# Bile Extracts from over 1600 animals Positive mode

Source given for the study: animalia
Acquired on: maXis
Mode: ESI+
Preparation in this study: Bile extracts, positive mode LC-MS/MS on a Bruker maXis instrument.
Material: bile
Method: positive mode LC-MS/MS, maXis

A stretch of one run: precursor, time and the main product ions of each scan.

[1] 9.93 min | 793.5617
146.984 9
184.074 100
185.078 4
621.485 10
622.479 5
745.478 11
778.537 5
782.573 12
783.576 6

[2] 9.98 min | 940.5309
146.983 42
184.073 10
599.515 13
600.504 11
621.489 62
622.412 7
622.495 52
623.493 9
745.481 53
746.485 18
804.380 8
804.560 100
805.568 49
806.573 25

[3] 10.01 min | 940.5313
146.982 42
184.071 8
599.502 14
600.504 9
621.420 28
621.485 54
622.487 28
745.409 15
745.483 61
746.437 13
746.480 23
804.560 100
805.398 9
805.566 56

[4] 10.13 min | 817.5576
146.984 28
184.075 100
599.496 17
621.482 42
645.483 31
646.488 20
647.506 13
745.478 33
746.485 22
769.481 33
771.493 16
804.545 73
805.550 43
806.558 18

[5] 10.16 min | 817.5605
146.983 44
184.075 100
621.487 51
622.484 16
645.483 44
647.496 31
745.478 44
746.480 26
769.482 33
770.469 17
771.501 24
804.549 92
805.566 61
806.558 42

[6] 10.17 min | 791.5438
146.982 8
184.074 100
185.077 6
621.480 10
745.477 10
782.573 15
783.578 8

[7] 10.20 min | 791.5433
146.984 8
184.074 100
185.077 5
621.481 8
745.473 13
782.567 14
783.576 5

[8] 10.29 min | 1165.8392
184.073 73
744.545 12
745.473 16
766.511 14
767.535 25
778.519 26
782.521 14
782.577 40
783.574 20
784.579 11
804.445 11
804.553 100
805.555 60
806.571 16

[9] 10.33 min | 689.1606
167.060 7
184.072 4
227.036 3
239.095 8
303.028 3
355.070 3
356.075 3
359.025 4
360.036 4
361.027 9
362.012 4
429.099 3
431.096 4
689.158 100

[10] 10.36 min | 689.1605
167.053 10
225.039 8
226.045 5
239.098 12
299.061 8
342.996 5
356.068 5
357.069 7
359.024 15
361.001 7
361.029 7
363.020 5
431.086 6
689.157 100

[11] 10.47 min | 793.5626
146.984 12
184.075 100
185.077 7
621.486 11
622.480 5
733.475 4
745.475 11
746.481 5
780.549 5
782.569 12
783.562 5

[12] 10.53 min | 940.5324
146.984 36
599.469 10
599.511 10
621.493 63
622.495 29
745.359 8
745.485 50
746.414 8
746.485 22
804.406 7
804.560 100
805.560 47
806.557 16
807.567 8

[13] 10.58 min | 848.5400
146.983 65
164.996 9
575.504 19
576.514 15
595.469 15
597.483 49
598.487 22
719.474 12
721.481 54
722.472 26
780.550 100
781.489 15
781.546 34
782.553 10

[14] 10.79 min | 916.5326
146.955 8
146.984 69
184.076 11
575.492 17
597.481 49
598.498 13
721.479 30
722.477 19
723.492 10
780.347 9
780.555 100
781.566 42
782.559 13
805.559 13

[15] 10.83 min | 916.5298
146.987 83
575.513 14
576.510 12
597.483 53
598.485 22
599.453 8
721.486 64
722.484 19
778.538 11
780.428 11
780.553 100
781.559 47
782.524 8
782.578 18

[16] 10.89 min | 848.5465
146.985 86
164.997 7
575.425 5
575.505 26
576.506 7
597.369 7
597.488 66
598.492 29
721.485 69
722.483 26
723.480 7
780.562 100
781.564 53
782.562 17

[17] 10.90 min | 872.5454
146.984 64
298.158 14
313.278 13
599.508 14
621.492 88
622.497 41
623.491 11
745.489 68
746.490 32
747.494 11
804.464 17
804.557 100
805.565 48
806.563 24

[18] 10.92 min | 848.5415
146.985 77
164.994 5
575.504 21
576.510 9
597.486 61
598.492 22
599.483 5
721.482 52
722.481 24
723.478 5
780.555 100
781.557 37
782.562 12

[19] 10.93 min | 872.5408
146.983 64
298.156 14
599.498 17
621.401 14
621.488 91
622.417 9
622.494 45
623.482 12
745.478 65
746.492 27
747.482 9
804.552 100
805.554 49
806.571 19

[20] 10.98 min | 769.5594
146.985 17
184.075 100
185.077 5
583.476 4
597.476 7
721.475 7
754.531 7
758.572 10
759.571 5
766.532 6

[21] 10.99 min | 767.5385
146.984 22
184.075 100
185.076 6
583.464 6
597.484 8
695.464 4
707.460 7
721.470 8
722.468 4
754.534 8
755.545 4
758.562 8
759.572 8
767.539 5

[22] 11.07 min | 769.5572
146.982 13
184.074 100
185.076 6
597.483 7
598.488 4
695.461 4
721.474 9
722.473 4
754.548 4
755.537 5
758.569 10
759.573 5
766.529 4

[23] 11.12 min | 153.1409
96.084 7
98.089 11
111.096 5
125.111 13
153.141 100

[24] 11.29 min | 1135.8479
184.077 100
721.492 11
728.524 17
732.482 10
732.555 16
733.565 10
754.548 31
755.522 11
755.554 13
758.579 43
759.583 21
780.556 78
781.560 55
782.550 11

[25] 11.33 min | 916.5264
146.984 68
164.995 9
575.490 22
576.456 7
576.505 8
597.483 50
598.491 22
721.472 54
722.483 35
723.500 10
780.410 14
780.554 100
781.555 53
782.533 14

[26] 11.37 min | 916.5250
146.984 47
575.502 9
576.498 5
597.486 31
598.490 17
599.493 4
721.366 5
721.474 32
722.476 19
780.551 100
781.425 6
781.555 36
782.563 9

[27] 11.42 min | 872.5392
146.985 48
184.075 33
239.236 10
298.163 30
599.492 12
621.484 75
622.428 11
622.485 33
745.469 56
746.474 24
804.431 17
804.549 100
805.559 47
806.571 15

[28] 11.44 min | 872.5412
146.985 54
184.072 16
298.158 35
299.157 14
313.273 15
599.514 14
621.490 74
622.489 36
745.470 50
746.455 31
746.494 32
804.543 100
805.559 46
806.554 13

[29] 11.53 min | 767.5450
146.983 14
184.074 100
185.079 8
597.485 6
598.482 4
721.476 12
722.482 4
758.573 15
759.566 8

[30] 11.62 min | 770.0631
146.983 11
184.074 100
185.077 4
597.484 6
721.472 6
758.568 9
759.571 5

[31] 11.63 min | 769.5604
146.984 12
184.074 100
185.078 6
597.481 7
721.476 8
758.568 12
759.565 6

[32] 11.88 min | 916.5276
146.982 61
575.504 11
576.508 6
597.404 7
597.480 46
598.485 18
721.475 49
722.421 11
722.480 16
723.478 8
780.468 16
780.547 100
781.553 54
782.547 14

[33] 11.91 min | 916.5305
146.985 56
575.504 18
576.507 11
597.483 36
598.489 10
599.494 4
721.475 52
722.489 22
723.478 6
780.374 4
780.557 100
781.557 52
782.572 21

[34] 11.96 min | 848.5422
146.984 78
575.504 20
576.503 8
597.484 54
598.488 23
599.497 5
721.349 4
721.481 58
722.479 22
723.480 7
780.556 100
781.559 44
782.558 10

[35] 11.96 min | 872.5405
146.983 73
164.995 13
184.079 25
298.160 42
599.480 13
599.501 14
621.486 83
622.498 43
623.500 17
745.477 84
746.489 22
804.556 100
805.564 51
806.574 25

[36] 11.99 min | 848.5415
146.983 72
575.501 23
576.501 9
597.484 67
598.489 28
599.487 7
721.479 63
722.485 22
723.481 4
780.376 4
780.554 100
781.557 48
782.562 13

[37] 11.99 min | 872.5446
146.982 75
184.072 29
298.155 19
599.507 22
621.489 91
622.493 34
623.491 16
745.480 97
746.475 35
747.488 21
804.552 100
805.551 58
806.543 18
806.575 24

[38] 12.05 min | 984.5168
146.985 20
575.498 5
597.452 8
597.492 13
598.452 7
598.487 8
599.513 5
721.477 41
722.436 10
780.317 6
780.554 100
781.558 40
782.539 13
848.545 9

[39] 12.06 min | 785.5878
146.983 22
184.074 100
185.078 8
576.505 6
598.488 13
599.491 8
722.482 7
723.486 6
781.557 6
782.555 7

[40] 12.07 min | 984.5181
146.961 12
146.985 33
575.503 12
576.508 7
597.475 25
598.499 7
721.476 34
722.402 6
722.480 23
780.549 100
781.498 17
781.563 53
782.524 8
782.566 11

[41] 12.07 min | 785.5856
146.983 22
184.074 100
185.076 8
576.504 6
598.487 13
599.491 8
722.483 7
723.484 5
781.553 7
782.559 7

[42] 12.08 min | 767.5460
146.984 14
184.074 100
185.078 4
597.484 8
721.485 9
722.486 4
758.570 14
759.560 5

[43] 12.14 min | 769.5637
146.984 10
184.074 100
185.077 6
597.486 9
721.479 9
722.482 5
758.570 16
759.577 9

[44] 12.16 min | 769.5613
146.984 10
184.074 100
185.079 6
597.484 8
625.516 4
721.478 12
722.482 4
758.566 17
759.571 8

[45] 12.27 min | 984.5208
146.983 16
575.507 5
597.485 19
598.491 8
721.480 30
722.483 13
780.554 100
781.558 50
782.556 14
848.550 6

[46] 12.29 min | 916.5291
146.984 33
575.503 12
576.499 4
597.484 35
598.490 16
721.479 45
722.484 18
780.552 100
781.556 47
782.566 10

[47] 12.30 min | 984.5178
146.983 21
575.498 5
597.483 16
598.493 7
721.480 26
722.476 9
780.553 100
781.555 43
782.555 8
848.543 6

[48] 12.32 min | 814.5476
146.984 23
184.075 31
575.499 7
597.484 18
598.483 7
721.478 31
722.482 18
723.486 4
780.553 100
781.555 43
782.564 13

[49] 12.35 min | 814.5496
146.985 27
184.075 40
185.081 5
478.329 6
502.326 9
575.493 5
597.479 15
598.488 8
721.477 25
722.477 13
780.554 100
781.559 45
782.488 5
782.559 13

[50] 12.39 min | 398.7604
125.003 5
163.018 12
184.074 9
313.206 4
319.192 15
331.214 8
337.204 100
338.206 17
355.215 11

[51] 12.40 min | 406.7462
125.002 21
163.018 47
181.023 11
184.074 37
185.010 12
189.006 13
203.017 10
333.153 26
334.164 16
335.165 100
336.167 23
337.172 12
351.160 12
353.177 14

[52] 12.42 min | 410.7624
163.018 42
174.988 15
181.028 17
184.073 29
191.000 18
227.036 11
319.194 16
321.230 13
337.152 12
337.203 57
339.216 10
343.194 100
344.197 23
361.202 25

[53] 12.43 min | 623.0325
289.937 11
331.950 11
351.954 10
393.971 22
413.977 13
415.969 19
455.982 18
457.979 8
475.995 24
477.992 44
540.006 100
541.000 9
558.013 37
623.035 100

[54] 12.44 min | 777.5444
146.984 67
184.075 46
465.236 4
478.329 12
502.323 15
575.499 30
576.512 8
597.484 79
598.485 21
721.477 100
722.483 27

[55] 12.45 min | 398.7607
125.002 6
163.017 11
184.075 4
313.202 4
319.195 17
331.216 11
337.203 100
338.206 20
355.214 12

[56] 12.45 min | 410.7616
125.003 14
163.014 42
181.028 15
184.073 14
188.999 9
319.184 8
321.219 9
335.165 8
337.205 60
338.207 13
339.209 10
343.192 100
344.196 22
361.203 39

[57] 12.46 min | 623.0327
289.944 9
331.952 12
351.956 10
393.972 23
413.974 14
415.971 19
455.985 16
475.993 30
477.988 42
478.987 8
540.006 100
541.007 16
558.014 30
623.033 91

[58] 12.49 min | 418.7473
125.000 32
146.981 26
163.018 97
181.030 47
184.073 63
255.075 29
321.132 21
333.153 37
335.161 71
337.202 64
353.178 25
355.196 27
359.168 100
360.170 37

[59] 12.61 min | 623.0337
287.947 6
289.943 6
331.956 14
351.956 8
393.972 23
413.973 13
415.971 13
455.986 22
475.993 20
477.989 35
540.006 100
541.008 12
558.017 33
623.032 87

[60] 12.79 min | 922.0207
301.139 100
302.144 25
622.025 5
643.995 8
645.005 5
922.010 94

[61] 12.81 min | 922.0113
301.140 100
302.145 17
644.013 10
922.015 86

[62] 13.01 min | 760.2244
167.051 10
184.074 100
185.082 9
225.045 14
239.099 14
299.064 16
300.055 11
301.060 5
344.982 4
355.069 8
359.003 6
359.033 12
360.021 6
415.040 6

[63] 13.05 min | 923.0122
245.082 5
299.896 4
301.142 100
302.148 25
365.174 4
433.955 5
550.650 4
622.043 7
626.803 4
644.028 4
677.923 6
789.965 6
790.011 9
923.024 54

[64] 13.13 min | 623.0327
289.943 7
331.954 13
351.960 8
393.970 24
413.975 16
415.971 15
455.987 25
457.985 7
475.994 27
477.987 40
540.006 100
541.012 14
558.017 35
623.032 91

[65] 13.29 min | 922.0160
301.097 3
301.141 17
302.128 3
302.153 3
303.144 1
567.031 1
644.019 2
648.601 1
677.954 2
789.876 2
789.935 2
789.996 2
791.014 1
922.014 100

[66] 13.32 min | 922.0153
172.035 1
301.069 2
301.138 28
302.140 4
319.141 2
514.950 1
643.979 1
644.056 2
677.957 2
758.667 1
789.966 2
922.017 100

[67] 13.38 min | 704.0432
118.093 6
419.004 6
479.012 6
601.963 9
602.029 14
643.918 12
644.012 100
645.030 10
686.007 7

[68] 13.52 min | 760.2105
167.048 21
184.072 100
185.076 10
239.098 28
240.103 9
299.055 53
300.064 13
344.974 10
355.066 10
359.025 24
360.032 12
415.038 8
429.090 12
430.100 8

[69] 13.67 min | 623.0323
289.944 9
331.953 12
351.961 10
393.971 25
413.976 15
415.972 14
455.988 23
457.984 9
475.994 24
477.988 39
540.006 100
541.005 9
558.012 36
623.033 94

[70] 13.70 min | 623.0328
289.942 8
331.951 11
351.958 8
393.969 26
413.975 15
415.969 14
455.988 21
475.992 22
477.989 36
478.989 6
540.005 100
541.009 12
558.016 38
623.031 89

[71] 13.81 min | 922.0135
301.139 11
302.142 4
303.153 2
601.796 1
644.012 1
677.980 3
789.999 3
849.021 1
922.020 100

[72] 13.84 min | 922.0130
301.138 16
302.153 4
455.353 1
541.851 1
565.954 1
589.890 1
622.037 2
789.856 1
790.010 4
922.013 100
